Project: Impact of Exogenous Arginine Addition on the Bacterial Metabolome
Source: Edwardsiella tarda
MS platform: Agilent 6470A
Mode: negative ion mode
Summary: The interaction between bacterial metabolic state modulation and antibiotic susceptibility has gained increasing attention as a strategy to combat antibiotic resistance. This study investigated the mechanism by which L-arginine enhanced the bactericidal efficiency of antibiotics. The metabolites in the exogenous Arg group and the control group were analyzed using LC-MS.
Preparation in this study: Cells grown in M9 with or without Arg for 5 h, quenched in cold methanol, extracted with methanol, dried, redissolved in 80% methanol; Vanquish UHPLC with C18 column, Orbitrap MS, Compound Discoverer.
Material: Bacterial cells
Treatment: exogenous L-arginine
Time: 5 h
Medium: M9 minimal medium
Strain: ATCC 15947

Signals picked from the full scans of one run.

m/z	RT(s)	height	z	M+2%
445.011	379	2.7e6	-	-
481.012	379	2.4e6	-	-
310.995	379	2.1e6	-	-
459.027	379	1.9e6	-	-
147.044	379	1.8e6	-	-
425.024	379	1.8e6	-	-
466.996	379	1.7e6	-	-
436.986	379	1.5e6	-	-
449.043	379	1.4e6	-	-
443.033	379	1.2e6	-	-
289.069	379	1.2e6	-	-
407.033	379	1.1e6	-	-
383.032	379	9.0e5	-	-
445.049	379	7.6e5	-	-
379.001	379	3.5e6	-	-
322.994	379	3.5e6	-	-
346.994	379	3.4e6	-	-
497.024	379	2.8e6	-	-
411.008	379	2.5e6	-	-
342.982	379	2.0e6	-	-
214.144	379	1.9e6	-	-
468.992	379	1.9e6	-	-
457.011	379	1.7e6	-	-
531.008	379	1.4e6	-	-
421.029	379	1.2e6	-	-
441.036	379	1.1e6	-	-
577.032	379	1.0e6	-	-
421.236	379	9.1e5	-	-
427.020	380	2.4e6	-	-
345.016	380	2.2e6	-	-
439.020	380	1.6e6	-	-
411.026	380	1.5e6	-	-
511.040	380	1.5e6	-	-
366.983	380	1.1e6	-	-
455.034	380	1.0e6	-	-
415.057	380	8.7e5	-	-
378.004	380	8.3e5	-	-
414.983	380	8.3e5	-	-
548.997	380	8.2e5	-	-
482.252	380	7.9e5	-	-
450.983	380	7.1e5	-	-
280.985	380	3.0e6	-	-
382.995	380	2.5e6	-	-
429.017	380	2.0e6	-	-
475.021	380	1.8e6	-	-
267.121	380	1.4e6	-	-
475.001	380	1.3e6	-	-
446.989	380	1.3e6	-	-
296.186	380	9.9e5	-	-
425.042	380	7.4e5	-	-
338.988	381	3.0e6	-	-
397.010	381	2.8e6	-	-
375.007	381	2.3e6	-	-
467.033	381	1.8e6	-	-
461.024	381	1.5e6	-	-
480.992	381	1.3e6	-	-
328.986	381	1.3e6	-	-
499.040	381	1.2e6	-	-
465.053	381	1.2e6	-	-
487.002	381	1.1e6	-	-
332.145	381	1.1e6	-	-
595.022	381	8.9e5	-	-
493.049	381	8.7e5	-	-
453.037	381	8.4e5	-	-
393.036	381	8.1e5	-	-
575.016	381	8.0e5	-	-
325.009	382	2.9e6	-	-
436.970	382	2.8e6	-	-
197.020	382	2.7e6	-	-
380.998	382	2.7e6	-	-
324.218	382	2.5e6	-	-
166.050	382	2.3e6	-	-
300.134	382	2.2e6	-	-
225.149	382	2.2e6	-	-
193.090	382	2.2e6	-	-
387.007	382	2.1e6	-	-
257.176	382	1.8e6	-	-
505.031	382	1.0e6	-	-
320.981	382	9.4e5	-	-
140.985	382	7.4e5	-	-
374.989	382	4.0e6	-	-
446.138	382	2.5e6	-	-
351.026	382	1.0e6	-	-
387.098	382	9.8e5	-	-
469.029	383	4.0e6	-	-
406.995	383	3.0e6	-	-
403.001	383	2.9e6	-	-
407.013	383	1.9e6	-	-
482.974	383	1.8e6	-	-
539.034	383	1.1e6	-	-
390.982	383	8.5e5	-	-
249.110	383	3.9e6	-	-
473.004	383	3.4e6	-	-
183.138	383	3.3e6	-	-
350.988	383	2.2e6	-	-
391.020	383	2.0e6	-	-
372.991	383	1.9e6	-	-
457.031	383	1.5e6	-	-
426.982	383	1.5e6	-	-
535.021	383	1.5e6	-	-
463.161	383	1.4e6	-	-
317.098	383	1.2e6	-	-
511.021	383	1.2e6	-	-
563.014	383	1.2e6	-	-
463.039	383	1.2e6	-	-
557.025	383	1.0e6	-	-
541.031	383	9.9e5	-	-
460.986	383	7.6e5	-	-
416.980	383	7.2e5	-	-
304.213	384	3.8e6	-	-
435.007	384	3.2e6	-	-
269.139	384	3.2e6	-	-
337.010	384	3.1e6	-	-
357.016	384	1.9e6	-	-
420.992	384	1.7e6	-	-
499.002	384	1.7e6	-	-
517.030	384	1.4e6	-	-
515.051	384	1.2e6	-	-
448.986	384	1.1e6	-	-
518.989	384	8.5e5	-	-
311.127	384	8.3e5	-	-
289.934	384	8.2e5	-	-
221.118	385	4.0e6	-	-
297.147	385	4.0e6	-	-
487.020	385	3.6e6	-	-
312.991	385	2.4e6	-	-
449.023	385	2.4e6	-	-
447.008	385	2.1e6	-	-
529.030	385	2.1e6	-	-
243.100	385	2.0e6	-	-
404.998	385	1.8e6	-	-
503.945	385	1.7e6	-	-
499.020	385	1.7e6	-	-
344.979	385	1.6e6	-	-
272.187	385	1.5e6	-	-
521.024	385	9.8e5	-	-
519.026	385	2.7e6	-	-
357.093	385	2.7e6	-	-
471.008	385	2.7e6	-	-
515.014	385	2.6e6	-	-
394.995	385	2.2e6	-	-
461.005	385	2.2e6	-	-
503.015	385	2.1e6	-	-
463.002	385	2.1e6	-	-
547.021	385	2.1e6	-	-
362.988	385	2.1e6	-	-
427.002	385	2.0e6	-	-
428.998	385	2.0e6	-	-
425.005	385	1.9e6	-	-
437.004	385	1.9e6	-	-
533.005	385	1.7e6	-	-
434.989	385	1.6e6	-	-
521.005	385	1.5e6	-	-
469.011	385	1.4e6	-	-
311.088	385	1.4e6	-	-
523.022	385	1.2e6	-	-
512.998	385	1.1e6	-	-
541.011	385	1.1e6	-	-
424.010	385	9.6e5	-	-
104.953	385	8.5e5	-	-
516.993	385	7.9e5	-	-
440.998	386	3.5e6	-	-
329.233	386	3.4e6	-	-
248.097	386	3.2e6	-	-
439.001	386	3.0e6	-	-
417.017	386	3.0e6	-	-
453.018	386	2.9e6	-	-
408.992	386	2.8e6	-	-
415.001	386	2.7e6	-	-
370.994	386	2.7e6	-	-
376.985	386	2.5e6	-	-
501.036	386	2.4e6	-	-
467.014	386	2.4e6	-	-
409.011	386	2.1e6	-	-
432.992	386	1.9e6	-	-
495.008	386	1.9e6	-	-
459.008	386	1.8e6	-	-
479.014	386	1.8e6	-	-
481.030	386	1.6e6	-	-
509.024	386	1.6e6	-	-
401.023	386	1.6e6	-	-
488.998	386	1.6e6	-	-
451.021	386	1.5e6	-	-
442.995	386	1.5e6	-	-
458.989	386	1.4e6	-	-
388.985	386	1.4e6	-	-
525.018	386	1.4e6	-	-
476.999	386	1.3e6	-	-
489.018	386	1.3e6	-	-
491.034	386	1.3e6	-	-
364.986	386	1.3e6	-	-
471.027	386	1.2e6	-	-
380.139	386	1.2e6	-	-
173.117	386	1.2e6	-	-
423.027	386	1.1e6	-	-
513.036	386	1.1e6	-	-
549.038	386	9.9e5	-	-
404.980	386	9.5e5	-	-
180.988	386	9.3e5	-	-
274.976	386	3.1e6	-	-
443.015	386	2.5e6	-	-
430.995	386	2.2e6	-	-
485.024	386	2.1e6	-	-
217.048	386	2.1e6	-	-
477.017	386	2.0e6	-	-
483.045	386	1.8e6	-	-
456.992	386	1.7e6	-	-
282.981	386	1.7e6	-	-
441.018	386	1.6e6	-	-
527.014	386	1.5e6	-	-
412.986	386	1.3e6	-	-
389.119	386	1.3e6	-	-
543.008	386	1.1e6	-	-
356.979	386	1.1e6	-	-
233.115	386	1.0e6	-	-
567.028	386	9.8e5	-	-
447.062	386	7.4e5	-	-
410.221	387	2.2e6	-	-
419.014	387	2.1e6	-	-
506.196	387	2.1e6	-	-
543.047	387	1.1e6	-	-
389.023	388	1.3e6	-	-
296.979	388	9.8e5	-	-
328.903	388	8.9e5	-	-
434.013	388	8.3e5	-	-
254.176	388	2.2e6	-	-
431.171	388	1.9e6	-	-
365.888	388	8.4e5	-	-
380.979	388	7.7e5	-	-
219.951	388	7.5e5	-	-
427.039	388	6.4e5	-	-
531.270	389	3.4e6	-	-
341.985	389	2.7e6	-	-
188.951	389	2.1e6	-	-
341.061	389	2.0e6	-	-
179.107	389	1.3e6	-	-
190.948	389	1.2e6	-	-
495.045	389	8.8e5	-	-
335.171	389	7.8e5	-	-
357.922	389	7.1e5	-	-
599.258	390	8.6e5	-	-
334.977	391	1.0e6	-	-
524.998	391	9.1e5	-	-
224.995	391	8.0e5	-	-
416.980	391	6.2e5	-	-
532.274	391	9.4e5	-	-
395.031	391	7.4e5	-	-
260.916	391	6.7e5	-	-
251.126	392	3.6e6	-	-
320.978	392	8.4e5	-	-
424.986	392	1.4e6	-	-
464.998	393	1.5e6	-	-
249.076	393	1.1e6	-	-
482.252	393	1.0e6	-	-
320.891	393	6.3e5	-	-
103.919	393	6.2e5	-	-
295.264	394	2.6e6	-	-
177.091	394	2.3e6	-	-
552.256	394	1.2e6	-	-
298.976	394	1.1e6	-	-
236.979	394	7.2e5	-	-
362.970	394	2.5e6	-	-
438.226	394	2.4e6	-	-
392.980	394	1.3e6	-	-
463.161	394	1.1e6	-	-
395.268	394	1.0e6	-	-
211.917	394	7.2e5	-	-
332.979	394	5.5e5	-	-
213.149	395	3.2e6	-	-
223.028	395	1.9e6	-	-
239.059	395	1.8e6	-	-
400.986	395	1.3e6	-	-
493.030	395	1.1e6	-	-
140.985	395	7.1e5	-	-
308.978	395	6.6e5	-	-
526.995	395	6.2e5	-	-
500.999	395	1.9e6	-	-
396.992	395	1.8e6	-	-
533.043	395	1.6e6	-	-
523.001	395	1.5e6	-	-
561.038	395	1.4e6	-	-
579.029	395	1.4e6	-	-
473.024	395	1.4e6	-	-
444.992	395	1.3e6	-	-
454.995	395	1.3e6	-	-
531.027	395	1.2e6	-	-
507.008	395	1.2e6	-	-
553.012	395	1.2e6	-	-
511.002	395	1.1e6	-	-
559.022	395	1.0e6	-	-
547.059	395	9.3e5	-	-
593.046	395	8.3e5	-	-
525.036	395	7.4e5	-	-
373.045	395	7.2e5	-	-
338.874	395	6.4e5	-	-
497.059	395	6.2e5	-	-
438.982	395	6.1e5	-	-
256.192	396	3.3e6	-	-
565.051	396	1.1e6	-	-
545.005	396	1.1e6	-	-
611.036	396	1.0e6	-	-
643.043	396	7.3e5	-	-
545.044	396	7.2e5	-	-
486.982	396	6.8e5	-	-
428.979	396	5.4e5	-	-
223.133	397	2.1e6	-	-
485.004	397	1.8e6	-	-
551.034	397	1.8e6	-	-
569.025	397	1.6e6	-	-
267.103	397	1.4e6	-	-
378.982	397	7.8e5	-	-
266.919	397	7.7e5	-	-
505.011	397	2.6e6	-	-
452.998	397	2.0e6	-	-
565.011	397	1.5e6	-	-
422.989	397	1.1e6	-	-
470.988	397	9.6e5	-	-
516.992	397	8.2e5	-	-
112.988	397	8.0e5	-	-
482.988	397	7.6e5	-	-
557.005	397	6.8e5	-	-
573.040	397	6.6e5	-	-
572.997	397	6.5e5	-	-
540.992	397	6.5e5	-	-
599.037	397	6.3e5	-	-
342.872	397	6.1e5	-	-
523.229	398	8.5e5	-	-
173.117	398	8.5e5	-	-
215.165	398	8.6e5	-	-
517.011	401	1.5e6	-	-
377.158	401	1.4e6	-	-
331.152	401	1.2e6	-	-
597.058	401	7.2e5	-	-
227.128	401	6.5e5	-	-
285.207	401	6.0e5	-	-
537.017	401	2.2e6	-	-
456.245	401	1.6e6	-	-
490.995	401	1.6e6	-	-
497.005	401	1.4e6	-	-
369.980	401	1.3e6	-	-
597.019	401	1.3e6	-	-
549.018	401	1.2e6	-	-
529.011	401	1.1e6	-	-
502.995	401	9.6e5	-	-
563.036	401	8.8e5	-	-
585.019	401	8.7e5	-	-
543.028	401	8.3e5	-	-
577.011	401	8.1e5	-	-
321.074	401	7.9e5	-	-
514.994	401	7.9e5	-	-
661.032	401	7.5e5	-	-
465.035	401	7.1e5	-	-
607.021	401	6.7e5	-	-
581.003	401	6.0e5	-	-
311.092	401	5.9e5	-	-
605.002	401	5.8e5	-	-
385.939	401	5.6e5	-	-
130.991	401	5.4e5	-	-
582.272	402	1.9e6	-	-
325.202	402	9.6e5	-	-
456.017	402	9.0e5	-	-
615.049	402	8.3e5	-	-
211.133	402	7.7e5	-	-
170.943	402	7.4e5	-	-
112.989	402	6.7e5	-	-
394.976	402	5.9e5	-	-
474.982	402	5.3e5	-	-
253.087	403	2.5e6	-	-
114.989	403	9.3e5	-	-
349.202	403	8.2e5	-	-
617.026	403	5.6e5	-	-
475.267	404	4.0e6	1	-
195.138	404	3.3e6	-	-
220.146	404	2.3e6	-	-
307.116	404	1.9e6	-	-
213.066	404	1.8e6	-	-
255.121	404	1.6e6	-	-
543.255	404	1.3e6	-	-
570.999	404	6.6e5	-	-
102.956	404	2.1e6	-	-
447.166	404	1.4e6	-	-
429.150	404	1.2e6	-	-
550.994	404	9.3e5	-	-
633.038	404	9.2e5	-	-
583.000	404	8.7e5	-	-
509.219	404	8.3e5	-	-
311.056	404	7.7e5	-	-
547.001	404	6.8e5	-	-
438.226	404	6.5e5	-	-
504.992	404	5.9e5	-	-
562.994	404	5.6e5	-	-
679.023	404	5.3e5	-	-
487.237	405	3.9e6	1	-
555.008	405	1.4e6	-	-
601.032	405	1.3e6	-	-
583.042	405	1.3e6	-	-
615.007	405	9.3e5	-	-
629.026	405	9.2e5	-	-
538.995	405	7.7e5	-	-
567.008	405	7.5e5	-	-
